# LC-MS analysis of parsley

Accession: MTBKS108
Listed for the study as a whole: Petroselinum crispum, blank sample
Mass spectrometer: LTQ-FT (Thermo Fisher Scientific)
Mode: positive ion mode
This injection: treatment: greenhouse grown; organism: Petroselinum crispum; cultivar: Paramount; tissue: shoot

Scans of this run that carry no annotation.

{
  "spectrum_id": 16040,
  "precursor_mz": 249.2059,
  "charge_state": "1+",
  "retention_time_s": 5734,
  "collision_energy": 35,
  "mass_to_charge": [91.084, 96.962, 98.942, 100.875, 115.014, 116.966, 121.001, 132.976, 135.008, 158.944, 164.986, 173.004, 174.982, 185.079, 187.243, 190.957, 193.088, 203.103, 207.098, 213.094, 231.082, 232.087],
  "intensity": [1, 1, 1, 7, 33, 10, 1, 5, 3, 1, 1, 100, 13, 1, 1, 6, 4, 2, 3, 1, 20, 1]
}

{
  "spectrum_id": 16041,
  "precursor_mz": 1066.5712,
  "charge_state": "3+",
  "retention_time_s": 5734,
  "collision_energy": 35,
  "mass_to_charge": [433.293, 584.308, 620.372, 623.692, 704.329, 725.750, 812.462, 859.118, 933.837, 999.565, 1002.110, 1015.382, 1073.951, 1086.207, 1109.227, 1220.052, 1223.572, 1330.344, 1503.598, 1528.652, 1669.427, 1980.005],
  "intensity": [23, 31, 24, 28, 24, 29, 20, 31, 76, 39, 30, 54, 31, 25, 24, 68, 30, 100, 20, 36, 81, 31]
}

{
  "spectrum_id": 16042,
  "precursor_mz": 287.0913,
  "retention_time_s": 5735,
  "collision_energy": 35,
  "mass_to_charge": [200.944, 202.963, 215.032, 269.205],
  "intensity": [2, 100, 1, 1]
}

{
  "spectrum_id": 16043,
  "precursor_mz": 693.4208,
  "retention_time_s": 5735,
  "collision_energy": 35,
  "mass_to_charge": [276.828, 293.196, 313.146, 319.334, 365.268, 437.328, 458.978, 470.346, 475.518, 510.068, 531.117, 544.873, 547.438, 549.567, 604.996, 619.341, 631.478, 648.604, 657.282, 674.641, 675.428, 693.418],
  "intensity": [13, 13, 13, 14, 22, 18, 14, 12, 14, 15, 12, 15, 20, 14, 52, 17, 23, 20, 26, 32, 100, 21]
}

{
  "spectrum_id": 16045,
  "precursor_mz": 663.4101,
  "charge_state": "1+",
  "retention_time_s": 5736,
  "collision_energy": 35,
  "mass_to_charge": [267.220, 269.204, 307.208, 309.204, 339.222, 341.084, 377.364, 411.216, 413.326, 415.242, 451.334, 499.305, 501.483, 519.243, 543.532, 551.190, 589.218, 602.954, 607.309, 609.373, 627.424, 645.417],
  "intensity": [16, 8, 9, 9, 9, 7, 6, 9, 12, 10, 8, 8, 47, 20, 7, 11, 11, 9, 15, 16, 28, 100]
}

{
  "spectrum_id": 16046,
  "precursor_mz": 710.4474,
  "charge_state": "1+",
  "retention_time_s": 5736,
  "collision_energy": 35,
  "mass_to_charge": [336.243, 370.283, 374.289, 436.412, 450.346, 469.281, 495.436, 499.431, 505.719, 513.061, 513.694, 597.614, 598.549, 607.521, 628.707, 643.333, 649.704, 660.293, 679.680, 692.268, 693.295, 693.932],
  "intensity": [8, 11, 12, 7, 7, 23, 15, 7, 9, 16, 8, 28, 100, 7, 11, 13, 11, 7, 11, 64, 23, 10]
}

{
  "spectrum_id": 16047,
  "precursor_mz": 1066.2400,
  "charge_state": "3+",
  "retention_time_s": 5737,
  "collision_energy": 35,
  "mass_to_charge": [649.399, 731.648, 748.766, 792.645, 802.673, 840.337, 852.395, 873.890, 902.776, 936.568, 999.801, 1015.405, 1199.435, 1220.088, 1289.665, 1292.087, 1355.492, 1356.291, 1408.252, 1452.477, 1694.130, 1835.687],
  "intensity": [24, 21, 20, 33, 24, 40, 40, 28, 22, 56, 25, 100, 36, 36, 35, 41, 35, 28, 21, 57, 20, 63]
}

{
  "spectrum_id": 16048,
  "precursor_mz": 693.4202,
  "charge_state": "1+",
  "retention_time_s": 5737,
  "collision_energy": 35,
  "mass_to_charge": [363.666, 419.233, 447.490, 461.244, 477.396, 482.218, 487.189, 491.501, 521.450, 531.340, 533.505, 544.929, 547.202, 551.505, 563.413, 579.352, 633.237, 635.689, 647.515, 657.699, 674.421, 675.450],
  "intensity": [17, 17, 18, 26, 18, 17, 14, 27, 17, 23, 14, 20, 16, 19, 20, 19, 100, 24, 27, 21, 40, 43]
}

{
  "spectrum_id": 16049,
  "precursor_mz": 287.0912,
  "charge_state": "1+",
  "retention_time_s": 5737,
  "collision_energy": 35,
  "mass_to_charge": [200.982, 202.988],
  "intensity": [2, 100]
}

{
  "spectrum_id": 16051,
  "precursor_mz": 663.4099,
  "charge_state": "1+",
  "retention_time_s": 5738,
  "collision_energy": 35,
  "mass_to_charge": [267.084, 307.156, 309.306, 335.228, 411.411, 415.242, 433.297, 491.592, 499.475, 501.490, 517.594, 519.353, 529.359, 535.404, 551.377, 589.556, 603.503, 607.379, 609.369, 627.479, 644.678, 645.374],
  "intensity": [11, 10, 6, 6, 10, 10, 13, 5, 6, 43, 5, 14, 7, 5, 16, 5, 7, 17, 15, 31, 8, 100]
}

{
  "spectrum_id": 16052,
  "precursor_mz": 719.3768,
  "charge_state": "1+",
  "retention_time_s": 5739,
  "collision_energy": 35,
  "mass_to_charge": [308.252, 328.859, 399.310, 447.368, 468.383, 469.193, 489.413, 507.210, 521.367, 538.905, 589.275, 615.138, 631.434, 644.124, 659.135, 661.632, 665.482, 674.540, 682.421, 683.371, 700.388, 701.175],
  "intensity": [14, 9, 13, 8, 15, 53, 8, 100, 21, 8, 12, 14, 14, 9, 29, 15, 28, 8, 24, 13, 65, 20]
}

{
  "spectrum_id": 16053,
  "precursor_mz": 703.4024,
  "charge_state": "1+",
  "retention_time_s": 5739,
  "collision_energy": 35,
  "mass_to_charge": [453.283, 491.291, 492.379, 685.359],
  "intensity": [28, 100, 1, 1]
}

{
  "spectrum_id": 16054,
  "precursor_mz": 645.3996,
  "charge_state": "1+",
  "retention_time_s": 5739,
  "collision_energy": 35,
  "mass_to_charge": [195.223, 267.203, 269.306, 273.138, 305.268, 307.215, 313.276, 323.272, 325.362, 339.249, 341.252, 359.347, 377.291, 395.252, 415.407, 433.224, 501.345, 571.264, 591.324, 597.458, 609.527, 627.508],
  "intensity": [9, 8, 33, 8, 12, 14, 8, 18, 10, 19, 35, 24, 8, 16, 29, 41, 15, 14, 11, 8, 54, 100]
}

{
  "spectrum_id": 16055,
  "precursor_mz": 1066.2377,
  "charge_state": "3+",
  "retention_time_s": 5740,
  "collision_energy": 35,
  "mass_to_charge": [489.574, 675.520, 732.450, 774.634, 884.586, 925.093, 934.404, 943.954, 953.698, 999.924, 1015.083, 1047.163, 1082.636, 1126.909, 1200.147, 1220.188, 1255.523, 1330.294, 1331.084, 1338.765, 1383.347, 1429.489],
  "intensity": [23, 22, 33, 24, 27, 37, 32, 100, 39, 74, 58, 22, 32, 25, 38, 46, 29, 68, 33, 37, 69, 29]
}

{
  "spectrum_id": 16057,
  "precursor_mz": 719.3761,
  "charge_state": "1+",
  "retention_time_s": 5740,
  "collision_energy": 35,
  "mass_to_charge": [363.375, 387.355, 405.217, 425.454, 469.216, 489.369, 491.980, 493.362, 495.023, 507.315, 521.245, 565.186, 589.285, 616.842, 645.411, 659.720, 660.532, 664.730, 665.402, 673.926, 700.394, 701.188],
  "intensity": [17, 15, 11, 9, 25, 30, 16, 10, 13, 96, 14, 9, 14, 9, 12, 25, 12, 10, 33, 12, 100, 38]
}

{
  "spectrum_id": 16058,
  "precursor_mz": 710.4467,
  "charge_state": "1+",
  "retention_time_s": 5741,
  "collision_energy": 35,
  "mass_to_charge": [265.295, 310.913, 393.272, 409.330, 435.674, 437.138, 479.272, 485.512, 529.456, 563.624, 581.428, 582.886, 595.186, 598.271, 599.519, 615.285, 625.246, 649.577, 653.771, 679.439, 692.529, 693.434],
  "intensity": [13, 8, 6, 8, 7, 9, 11, 9, 8, 11, 8, 7, 10, 12, 100, 13, 14, 10, 14, 10, 23, 14]
}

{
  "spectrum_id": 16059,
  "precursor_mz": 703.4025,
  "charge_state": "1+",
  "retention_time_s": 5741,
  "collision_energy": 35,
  "mass_to_charge": [453.303, 491.278, 492.306, 685.461],
  "intensity": [28, 100, 2, 1]
}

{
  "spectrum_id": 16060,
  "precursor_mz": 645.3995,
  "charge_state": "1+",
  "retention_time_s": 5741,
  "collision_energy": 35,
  "mass_to_charge": [211.090, 263.206, 267.264, 269.165, 285.243, 303.065, 305.255, 307.295, 323.289, 325.272, 339.219, 341.399, 359.211, 395.238, 397.199, 415.321, 433.320, 571.380, 585.599, 591.425, 609.338, 627.327],
  "intensity": [8, 8, 8, 23, 9, 9, 9, 10, 17, 12, 11, 34, 33, 14, 10, 25, 33, 9, 11, 11, 56, 100]
}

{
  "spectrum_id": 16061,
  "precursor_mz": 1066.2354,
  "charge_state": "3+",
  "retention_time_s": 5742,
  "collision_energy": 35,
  "mass_to_charge": [675.163, 788.744, 859.234, 884.389, 934.028, 934.736, 944.014, 954.629, 990.707, 992.436, 1000.047, 1015.624, 1022.254, 1090.921, 1199.665, 1211.609, 1220.177, 1246.516, 1330.332, 1354.578, 1461.258, 1668.429],
  "intensity": [22, 32, 31, 32, 47, 43, 31, 27, 25, 24, 100, 54, 43, 27, 34, 47, 92, 24, 53, 25, 57, 25]
}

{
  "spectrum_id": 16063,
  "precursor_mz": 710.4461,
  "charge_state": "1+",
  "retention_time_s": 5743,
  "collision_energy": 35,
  "mass_to_charge": [271.053, 349.323, 455.393, 487.447, 514.324, 519.197, 535.347, 537.298, 539.165, 543.240, 560.087, 565.089, 594.980, 599.431, 623.375, 636.189, 651.434, 653.679, 666.699, 679.521, 693.214, 694.131],
  "intensity": [11, 18, 13, 23, 18, 11, 14, 21, 11, 28, 31, 35, 13, 100, 37, 24, 40, 11, 12, 26, 52, 38]
}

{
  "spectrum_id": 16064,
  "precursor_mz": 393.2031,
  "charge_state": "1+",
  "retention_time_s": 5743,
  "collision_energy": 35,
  "mass_to_charge": [189.126, 189.984, 203.137, 207.084, 210.962, 226.002, 231.196, 247.148, 254.920, 264.204, 279.159, 295.315, 305.266, 309.204, 331.254, 333.159, 335.282, 347.258, 360.362, 375.233, 376.336, 378.282],
  "intensity": [3, 5, 5, 2, 4, 12, 4, 2, 6, 14, 2, 6, 5, 5, 2, 4, 8, 2, 3, 53, 4, 100]
}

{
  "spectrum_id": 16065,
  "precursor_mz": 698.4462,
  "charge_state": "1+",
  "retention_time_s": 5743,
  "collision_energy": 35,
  "mass_to_charge": [307.336, 376.372, 378.237, 399.289, 412.663, 473.758, 485.468, 500.658, 501.427, 502.440, 503.463, 521.644, 539.183, 638.449, 640.700, 642.578, 647.281, 655.320, 656.409, 663.411, 665.191, 682.425],
  "intensity": [9, 20, 10, 10, 9, 8, 7, 10, 21, 46, 78, 10, 8, 14, 11, 17, 100, 19, 18, 15, 33, 39]
}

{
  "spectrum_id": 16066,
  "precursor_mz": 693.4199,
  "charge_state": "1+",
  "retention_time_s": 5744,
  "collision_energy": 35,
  "mass_to_charge": [264.324, 268.176, 305.183, 324.401, 347.121, 389.655, 403.359, 421.391, 432.190, 449.396, 461.322, 502.211, 563.547, 568.753, 608.317, 617.457, 627.625, 644.220, 663.511, 675.464, 676.391, 677.524],
  "intensity": [41, 25, 22, 36, 33, 41, 80, 31, 24, 78, 26, 36, 33, 45, 24, 47, 40, 31, 96, 52, 100, 26]
}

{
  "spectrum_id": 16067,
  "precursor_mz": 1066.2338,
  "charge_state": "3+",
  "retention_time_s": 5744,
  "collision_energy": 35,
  "mass_to_charge": [638.042, 669.171, 758.165, 759.319, 863.023, 934.547, 990.700, 999.613, 1000.237, 1015.705, 1016.407, 1083.120, 1086.035, 1091.570, 1199.260, 1200.591, 1220.637, 1221.358, 1256.268, 1281.292, 1331.467, 1429.181],
  "intensity": [15, 30, 35, 17, 15, 100, 29, 27, 18, 32, 15, 25, 31, 44, 38, 17, 49, 15, 33, 25, 41, 20]
}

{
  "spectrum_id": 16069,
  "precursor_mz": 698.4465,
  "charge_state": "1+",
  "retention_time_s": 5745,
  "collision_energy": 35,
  "mass_to_charge": [307.273, 409.352, 483.449, 501.357, 519.287, 609.451, 627.374, 644.588, 645.331, 662.307, 663.326, 680.328],
  "intensity": [2, 3, 6, 100, 3, 1, 3, 2, 41, 2, 10, 2]
}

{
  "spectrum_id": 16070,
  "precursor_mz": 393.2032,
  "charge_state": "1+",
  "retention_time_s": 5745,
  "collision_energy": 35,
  "mass_to_charge": [146.851, 162.170, 189.163, 190.242, 202.989, 211.077, 226.084, 254.898, 264.172, 295.189, 305.238, 335.205, 347.353, 349.366, 351.373, 357.107, 360.164, 365.254, 374.169, 375.201, 376.068, 378.178],
  "intensity": [3, 2, 2, 10, 4, 2, 9, 3, 7, 6, 1, 12, 3, 2, 2, 2, 4, 6, 6, 47, 2, 100]
}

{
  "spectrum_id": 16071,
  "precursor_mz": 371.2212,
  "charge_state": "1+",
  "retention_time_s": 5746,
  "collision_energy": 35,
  "mass_to_charge": [149.174, 150.159, 166.008, 167.101, 190.022, 205.072, 255.241, 256.177, 272.999, 283.340, 290.172, 293.311, 297.962, 308.989, 326.029, 330.733, 337.301, 340.396, 353.323, 354.374, 355.339, 356.182],
  "intensity": [5, 4, 6, 5, 5, 8, 7, 7, 4, 26, 5, 3, 3, 4, 4, 6, 10, 5, 6, 100, 8, 11]
}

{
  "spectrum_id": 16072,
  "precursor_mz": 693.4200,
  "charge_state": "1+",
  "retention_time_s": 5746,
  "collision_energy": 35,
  "mass_to_charge": [214.790, 293.218, 319.980, 327.182, 341.336, 420.133, 430.349, 454.956, 462.345, 482.573, 493.363, 534.244, 606.569, 628.022, 631.697, 634.317, 649.184, 657.599, 663.410, 675.719, 676.435, 677.526],
  "intensity": [35, 14, 15, 20, 36, 17, 19, 18, 14, 14, 14, 14, 29, 23, 19, 22, 15, 27, 100, 45, 80, 38]
}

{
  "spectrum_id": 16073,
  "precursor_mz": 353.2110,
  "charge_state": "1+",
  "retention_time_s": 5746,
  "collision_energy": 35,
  "mass_to_charge": [149.105, 151.079, 163.072, 189.139, 191.057, 203.106, 215.160, 217.066, 225.148, 229.157, 245.185, 253.080, 255.121, 269.276, 271.190, 279.156, 285.235, 293.128, 295.174, 297.182, 325.237, 335.245],
  "intensity": [14, 12, 15, 4, 17, 98, 11, 6, 9, 7, 6, 36, 100, 34, 27, 12, 5, 7, 7, 15, 7, 55]
}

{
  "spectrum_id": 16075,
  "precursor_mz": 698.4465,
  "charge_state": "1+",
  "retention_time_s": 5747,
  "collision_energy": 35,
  "mass_to_charge": [269.274, 307.280, 413.423, 483.505, 501.465, 609.454, 627.346, 637.802, 645.422, 663.133, 680.229],
  "intensity": [1, 3, 1, 6, 100, 2, 4, 2, 45, 13, 1]
}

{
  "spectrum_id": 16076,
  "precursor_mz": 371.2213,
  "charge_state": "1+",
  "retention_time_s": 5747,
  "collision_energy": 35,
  "mass_to_charge": [132.116, 166.121, 178.929, 189.000, 192.053, 195.209, 203.246, 205.198, 229.993, 232.134, 245.191, 253.969, 297.025, 311.689, 316.098, 324.129, 331.157, 332.296, 353.668, 354.269, 355.080, 355.910],
  "intensity": [4, 3, 3, 2, 4, 2, 5, 3, 2, 7, 5, 9, 3, 3, 2, 4, 3, 3, 24, 100, 6, 13]
}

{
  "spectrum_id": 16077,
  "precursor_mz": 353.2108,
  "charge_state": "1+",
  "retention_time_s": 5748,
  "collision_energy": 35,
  "mass_to_charge": [149.019, 151.040, 163.066, 191.144, 203.046, 215.139, 217.060, 225.194, 229.195, 241.121, 245.040, 253.138, 255.119, 257.152, 269.154, 271.217, 279.251, 283.182, 293.140, 295.166, 297.072, 335.283],
  "intensity": [12, 16, 22, 16, 91, 15, 5, 9, 5, 5, 5, 39, 100, 7, 36, 24, 9, 5, 5, 5, 17, 56]
}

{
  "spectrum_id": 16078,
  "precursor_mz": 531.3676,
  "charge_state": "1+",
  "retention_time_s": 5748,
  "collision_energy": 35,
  "mass_to_charge": [181.179, 199.255, 287.120, 307.248, 311.260, 360.393, 399.366, 401.124, 421.340, 441.443, 443.198, 443.909, 447.369, 448.964, 455.247, 457.283, 471.541, 473.460, 497.144, 499.086, 513.315, 515.317],
  "intensity": [13, 13, 14, 12, 15, 15, 29, 21, 12, 12, 26, 16, 30, 14, 15, 38, 16, 27, 21, 17, 100, 15]
}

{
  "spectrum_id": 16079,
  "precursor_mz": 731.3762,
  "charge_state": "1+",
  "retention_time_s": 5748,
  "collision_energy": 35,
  "mass_to_charge": [271.114, 393.479, 400.344, 433.208, 481.365, 483.556, 501.431, 502.408, 507.288, 533.409, 548.776, 556.452, 582.691, 645.332, 657.403, 671.503, 672.778, 673.716, 677.456, 695.299, 712.336, 713.552],
  "intensity": [8, 10, 9, 11, 15, 8, 100, 10, 60, 49, 10, 7, 8, 15, 8, 12, 11, 10, 50, 28, 27, 14]
}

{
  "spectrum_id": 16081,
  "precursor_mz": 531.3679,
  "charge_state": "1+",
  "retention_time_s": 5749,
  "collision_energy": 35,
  "mass_to_charge": [211.245, 266.824, 271.171, 279.293, 327.125, 335.337, 339.050, 347.159, 351.910, 363.299, 399.185, 415.454, 419.295, 439.434, 443.253, 447.196, 453.445, 457.380, 471.252, 487.463, 513.336, 514.270],
  "intensity": [6, 11, 15, 13, 7, 7, 11, 8, 8, 6, 11, 6, 7, 9, 9, 11, 9, 14, 12, 11, 100, 8]
}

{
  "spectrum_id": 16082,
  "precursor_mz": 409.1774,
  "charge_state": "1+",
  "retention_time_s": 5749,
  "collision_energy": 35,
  "mass_to_charge": [151.109, 177.147, 217.941, 221.252, 236.105, 247.256, 253.123, 274.817, 281.311, 307.298, 317.980, 321.324, 323.234, 344.872, 349.306, 351.426, 362.293, 363.141, 366.334, 373.417, 390.229, 391.440],
  "intensity": [5, 11, 4, 4, 4, 4, 7, 5, 7, 8, 8, 11, 9, 5, 21, 9, 8, 8, 4, 5, 100, 76]
}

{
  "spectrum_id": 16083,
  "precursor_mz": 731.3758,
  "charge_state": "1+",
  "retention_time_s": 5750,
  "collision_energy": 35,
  "mass_to_charge": [262.160, 349.282, 417.096, 481.144, 483.384, 501.369, 507.286, 533.212, 539.626, 548.921, 585.315, 627.561, 643.619, 645.357, 657.373, 663.357, 671.509, 673.402, 677.398, 694.646, 695.575, 713.082],
  "intensity": [10, 11, 14, 27, 22, 100, 76, 70, 16, 20, 15, 23, 10, 10, 11, 11, 13, 12, 54, 19, 18, 20]
}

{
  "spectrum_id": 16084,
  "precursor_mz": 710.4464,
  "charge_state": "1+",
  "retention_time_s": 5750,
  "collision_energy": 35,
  "mass_to_charge": [227.128, 262.229, 292.899, 307.179, 408.315, 433.418, 480.126, 501.417, 524.048, 528.289, 587.730, 596.609, 600.443, 624.480, 645.499, 650.595, 664.652, 676.237, 682.375, 693.309, 693.917, 694.622],
  "intensity": [33, 57, 39, 28, 29, 29, 24, 100, 30, 39, 34, 22, 65, 38, 24, 29, 19, 24, 24, 22, 26, 47]
}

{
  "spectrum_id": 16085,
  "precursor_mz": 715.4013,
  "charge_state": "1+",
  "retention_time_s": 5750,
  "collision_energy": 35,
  "mass_to_charge": [465.218, 491.314, 492.395],
  "intensity": [27, 100, 2]
}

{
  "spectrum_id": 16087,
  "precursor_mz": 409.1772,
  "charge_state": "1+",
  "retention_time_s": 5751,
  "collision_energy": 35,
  "mass_to_charge": [134.915, 162.010, 211.270, 215.247, 221.168, 222.182, 237.119, 255.268, 262.197, 277.224, 305.165, 321.171, 335.380, 347.392, 349.143, 351.240, 362.440, 365.253, 372.167, 381.326, 390.397, 391.341],
  "intensity": [4, 4, 3, 6, 4, 6, 6, 5, 4, 4, 5, 9, 6, 5, 24, 32, 6, 5, 7, 4, 100, 46]
}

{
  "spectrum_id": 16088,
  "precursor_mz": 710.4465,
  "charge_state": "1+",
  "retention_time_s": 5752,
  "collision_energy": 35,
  "mass_to_charge": [225.243, 226.162, 259.211, 262.047, 288.081, 317.230, 337.278, 381.247, 426.440, 427.682, 452.171, 501.284, 579.907, 598.328, 599.055, 600.644, 610.550, 638.247, 652.607, 677.416, 694.489, 695.290],
  "intensity": [12, 17, 17, 11, 16, 29, 14, 22, 23, 22, 11, 50, 30, 15, 12, 21, 24, 19, 11, 19, 100, 12]
}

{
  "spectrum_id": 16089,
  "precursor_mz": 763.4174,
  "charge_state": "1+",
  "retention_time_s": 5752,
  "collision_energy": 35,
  "mass_to_charge": [283.102, 441.457, 471.130, 477.476, 519.407, 531.162, 549.151, 555.459, 573.466, 575.383, 579.494, 591.384, 629.731, 668.889, 674.645, 689.416, 702.963, 703.849, 704.844, 719.538, 732.927, 745.385],
  "intensity": [20, 21, 26, 21, 28, 20, 31, 23, 44, 21, 34, 48, 26, 32, 22, 28, 29, 53, 21, 21, 20, 100]
}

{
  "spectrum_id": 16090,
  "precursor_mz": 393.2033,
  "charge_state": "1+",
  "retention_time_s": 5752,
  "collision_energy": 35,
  "mass_to_charge": [146.975, 190.127, 203.227, 204.014, 226.182, 227.151, 239.123, 265.243, 295.152, 296.276, 309.264, 310.139, 335.018, 338.404, 350.274, 357.336, 365.345, 366.325, 375.211, 376.299, 378.132, 379.176],
  "intensity": [2, 5, 16, 3, 7, 5, 2, 3, 4, 4, 4, 3, 2, 2, 3, 2, 2, 2, 33, 38, 100, 92]
}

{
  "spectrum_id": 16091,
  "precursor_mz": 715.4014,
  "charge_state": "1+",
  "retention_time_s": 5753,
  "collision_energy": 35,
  "mass_to_charge": [465.273, 491.256, 492.294],
  "intensity": [31, 100, 2]
}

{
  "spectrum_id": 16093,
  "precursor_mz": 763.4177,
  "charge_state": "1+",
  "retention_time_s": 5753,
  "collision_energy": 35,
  "mass_to_charge": [335.377, 359.211, 457.518, 505.384, 511.557, 555.260, 575.353, 577.289, 591.172, 593.586, 629.500, 633.617, 689.445, 690.568, 703.365, 705.119, 707.331, 713.497, 721.640, 726.521, 731.746, 745.271],
  "intensity": [42, 33, 76, 26, 31, 66, 38, 51, 51, 30, 37, 38, 70, 27, 91, 43, 28, 27, 46, 30, 44, 100]
}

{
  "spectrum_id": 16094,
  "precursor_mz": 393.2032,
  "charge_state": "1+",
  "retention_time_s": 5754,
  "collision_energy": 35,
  "mass_to_charge": [146.971, 171.148, 188.925, 190.046, 203.130, 226.085, 227.140, 292.199, 295.202, 296.259, 309.257, 310.032, 335.324, 336.107, 358.170, 361.364, 365.353, 366.089, 375.320, 376.330, 378.214, 379.298],
  "intensity": [4, 2, 3, 5, 16, 7, 5, 2, 4, 5, 4, 2, 4, 2, 3, 4, 9, 8, 27, 34, 100, 88]
}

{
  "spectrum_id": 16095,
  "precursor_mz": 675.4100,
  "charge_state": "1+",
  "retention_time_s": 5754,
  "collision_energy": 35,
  "mass_to_charge": [269.273, 287.248, 323.219, 343.197, 365.260, 389.140, 407.358, 425.324, 459.406, 495.308, 513.387, 527.518, 565.463, 575.455, 593.447, 610.947, 611.597, 617.457, 621.308, 639.373, 656.893, 657.495],
  "intensity": [15, 26, 11, 14, 11, 17, 15, 26, 11, 12, 91, 28, 14, 10, 100, 12, 26, 11, 11, 34, 46, 79]
}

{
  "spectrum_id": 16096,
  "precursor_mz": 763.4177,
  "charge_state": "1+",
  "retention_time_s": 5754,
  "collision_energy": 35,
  "mass_to_charge": [295.986, 378.374, 431.861, 458.857, 469.060, 483.274, 506.018, 518.307, 549.441, 591.738, 595.379, 602.608, 604.290, 634.458, 688.244, 703.881, 704.520, 718.321, 728.151, 730.502, 745.256, 746.400],
  "intensity": [35, 64, 46, 66, 41, 32, 60, 72, 48, 45, 76, 36, 100, 100, 32, 90, 47, 47, 86, 57, 33, 69]
}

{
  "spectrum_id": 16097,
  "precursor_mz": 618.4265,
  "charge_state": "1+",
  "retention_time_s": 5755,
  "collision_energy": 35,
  "mass_to_charge": [196.089, 220.942, 233.194, 249.298, 255.294, 271.268, 286.334, 291.251, 320.885, 322.345, 327.379, 347.378, 359.307, 365.326, 383.112, 399.368, 414.361, 432.397, 490.422, 508.202, 582.429, 600.192],
  "intensity": [9, 18, 14, 9, 12, 18, 13, 15, 11, 12, 10, 12, 10, 12, 15, 11, 20, 11, 11, 11, 79, 100]
}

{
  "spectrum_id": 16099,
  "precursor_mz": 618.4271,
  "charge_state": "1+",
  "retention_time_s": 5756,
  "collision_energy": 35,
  "mass_to_charge": [195.192, 197.035, 221.202, 225.155, 233.029, 237.101, 255.248, 270.317, 287.155, 311.057, 345.219, 348.238, 360.098, 365.230, 383.261, 401.297, 414.346, 431.280, 490.355, 567.382, 582.276, 600.366],
  "intensity": [12, 12, 20, 13, 15, 14, 11, 12, 10, 12, 13, 12, 18, 21, 16, 12, 23, 11, 11, 18, 100, 93]
}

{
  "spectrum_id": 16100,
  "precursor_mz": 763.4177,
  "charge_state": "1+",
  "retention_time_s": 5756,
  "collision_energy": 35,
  "mass_to_charge": [228.013, 253.009, 271.077, 346.349, 377.406, 403.062, 433.439, 435.512, 513.543, 517.518, 562.336, 579.499, 643.709, 660.566, 676.076, 676.718, 698.261, 711.476, 718.967, 729.007, 745.677, 746.510],
  "intensity": [25, 35, 44, 49, 27, 28, 44, 34, 32, 36, 25, 40, 37, 26, 73, 40, 58, 39, 100, 39, 82, 30]
}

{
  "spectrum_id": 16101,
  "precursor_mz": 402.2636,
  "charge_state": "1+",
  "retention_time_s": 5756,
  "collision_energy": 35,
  "mass_to_charge": [123.062, 146.192, 151.035, 152.065, 158.106, 162.102, 228.863, 230.077, 269.338, 301.170, 303.068, 312.333, 318.071, 319.241, 325.668, 346.118, 356.284, 360.086, 373.391, 374.331, 383.321, 384.282],
  "intensity": [6, 10, 7, 25, 14, 7, 14, 7, 9, 15, 8, 44, 82, 12, 14, 17, 6, 16, 11, 16, 7, 100]
}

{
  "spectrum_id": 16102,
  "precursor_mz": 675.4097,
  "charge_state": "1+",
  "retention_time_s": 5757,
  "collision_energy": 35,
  "mass_to_charge": [269.086, 287.317, 305.177, 307.201, 361.360, 407.295, 425.474, 439.402, 447.504, 461.057, 473.455, 487.390, 513.445, 523.273, 527.389, 555.354, 593.393, 611.568, 614.698, 629.511, 639.365, 657.455],
  "intensity": [20, 24, 11, 28, 23, 15, 12, 11, 14, 11, 20, 11, 97, 10, 25, 11, 87, 18, 11, 11, 29, 100]
}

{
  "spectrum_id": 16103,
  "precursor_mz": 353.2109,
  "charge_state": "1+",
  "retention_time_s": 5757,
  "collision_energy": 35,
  "mass_to_charge": [150.026, 151.102, 152.107, 163.053, 164.082, 164.994, 203.109, 204.218, 242.296, 253.116, 253.984, 255.209, 256.289, 258.063, 270.283, 271.229, 272.149, 280.133, 298.137, 312.322, 318.181, 336.369],
  "intensity": [5, 7, 4, 8, 5, 4, 14, 25, 4, 4, 12, 7, 37, 4, 16, 4, 16, 4, 9, 4, 4, 100]
}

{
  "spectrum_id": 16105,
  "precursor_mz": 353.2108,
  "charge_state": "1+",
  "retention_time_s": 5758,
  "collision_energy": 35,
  "mass_to_charge": [148.973, 152.124, 162.972, 163.969, 190.162, 191.123, 191.915, 203.210, 204.117, 216.063, 253.255, 254.132, 255.177, 256.164, 270.256, 272.203, 278.307, 279.999, 295.861, 298.210, 313.134, 336.243],
  "intensity": [6, 6, 5, 6, 3, 7, 4, 25, 24, 6, 5, 15, 18, 41, 18, 8, 5, 6, 4, 6, 3, 100]
}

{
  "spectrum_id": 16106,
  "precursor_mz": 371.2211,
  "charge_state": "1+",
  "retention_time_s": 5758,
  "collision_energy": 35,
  "mass_to_charge": [111.032, 121.039, 136.947, 150.061, 197.151, 225.141, 240.896, 284.191, 286.078, 298.292, 299.176, 313.220, 318.338, 329.312, 341.374, 342.257, 345.093, 354.265, 355.327, 356.036, 357.087, 363.977],
  "intensity": [6, 19, 9, 5, 9, 11, 7, 9, 6, 8, 16, 8, 8, 5, 10, 5, 13, 48, 100, 18, 6, 6]
}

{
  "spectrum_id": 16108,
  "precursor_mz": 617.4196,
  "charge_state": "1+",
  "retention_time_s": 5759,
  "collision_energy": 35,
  "mass_to_charge": [181.111, 195.109, 209.193, 225.203, 247.093, 259.164, 319.226, 331.299, 341.286, 377.321, 379.318, 429.143, 431.419, 445.373, 469.513, 499.279, 515.395, 523.445, 557.600, 559.387, 581.589, 599.466],
  "intensity": [7, 4, 6, 6, 6, 5, 5, 4, 4, 8, 7, 7, 26, 5, 6, 8, 9, 5, 4, 16, 14, 100]
}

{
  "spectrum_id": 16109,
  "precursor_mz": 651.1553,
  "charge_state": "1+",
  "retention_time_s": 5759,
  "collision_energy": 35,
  "mass_to_charge": [271.024, 313.203, 403.147, 433.024, 457.258, 475.159, 501.056, 519.046, 565.125, 606.948, 632.484, 633.402],
  "intensity": [100, 1, 2, 3, 2, 3, 2, 66, 4, 1, 2, 2]
}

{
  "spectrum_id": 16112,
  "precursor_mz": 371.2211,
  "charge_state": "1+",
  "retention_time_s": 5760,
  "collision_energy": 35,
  "mass_to_charge": [110.891, 120.863, 144.091, 151.048, 153.125, 156.968, 167.084, 196.932, 206.881, 225.045, 256.173, 267.009, 273.315, 281.213, 285.189, 313.305, 317.254, 325.861, 337.273, 341.092, 354.411, 355.342],
  "intensity": [9, 11, 5, 6, 4, 7, 8, 5, 7, 8, 5, 4, 12, 8, 5, 9, 5, 5, 7, 7, 100, 92]
}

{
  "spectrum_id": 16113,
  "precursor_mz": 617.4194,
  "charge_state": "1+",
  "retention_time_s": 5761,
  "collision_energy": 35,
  "mass_to_charge": [239.022, 331.100, 353.083, 365.452, 367.318, 371.197, 375.381, 403.264, 413.194, 425.253, 431.418, 443.340, 457.346, 460.527, 481.330, 501.702, 529.402, 557.245, 559.514, 575.640, 581.518, 599.503],
  "intensity": [8, 5, 5, 7, 5, 5, 5, 7, 5, 5, 28, 5, 5, 5, 5, 5, 8, 11, 24, 5, 7, 100]
}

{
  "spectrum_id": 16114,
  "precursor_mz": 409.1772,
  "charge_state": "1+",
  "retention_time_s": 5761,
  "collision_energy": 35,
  "mass_to_charge": [179.187, 186.112, 193.112, 205.119, 210.136, 227.229, 237.759, 254.065, 264.329, 267.157, 278.331, 282.754, 297.112, 309.319, 336.150, 351.019, 351.761, 367.444, 382.368, 391.354, 392.378, 393.326],
  "intensity": [8, 8, 9, 7, 19, 11, 10, 8, 7, 7, 11, 7, 6, 6, 10, 15, 8, 8, 13, 100, 77, 9]
}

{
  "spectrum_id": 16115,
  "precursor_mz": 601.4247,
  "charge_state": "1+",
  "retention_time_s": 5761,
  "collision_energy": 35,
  "mass_to_charge": [203.122, 254.946, 257.111, 265.307, 295.288, 365.410, 366.333, 391.399, 411.268, 420.144, 471.036, 498.724, 509.391, 524.079, 527.571, 543.478, 559.601, 565.466, 566.437, 569.307, 583.444, 584.328],
  "intensity": [11, 12, 17, 15, 13, 11, 15, 12, 35, 11, 13, 15, 27, 12, 27, 27, 26, 51, 11, 17, 100, 16]
}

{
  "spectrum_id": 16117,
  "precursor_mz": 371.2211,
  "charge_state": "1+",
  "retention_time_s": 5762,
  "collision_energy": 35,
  "mass_to_charge": [149.122, 151.046, 164.954, 189.097, 191.101, 203.129, 205.136, 221.113, 229.071, 231.168, 233.233, 253.124, 255.178, 257.092, 259.086, 269.154, 271.214, 273.087, 297.147, 325.182, 335.312, 353.191],
  "intensity": [12, 5, 16, 2, 7, 12, 4, 2, 3, 2, 2, 9, 8, 3, 2, 8, 12, 3, 5, 2, 5, 100]
}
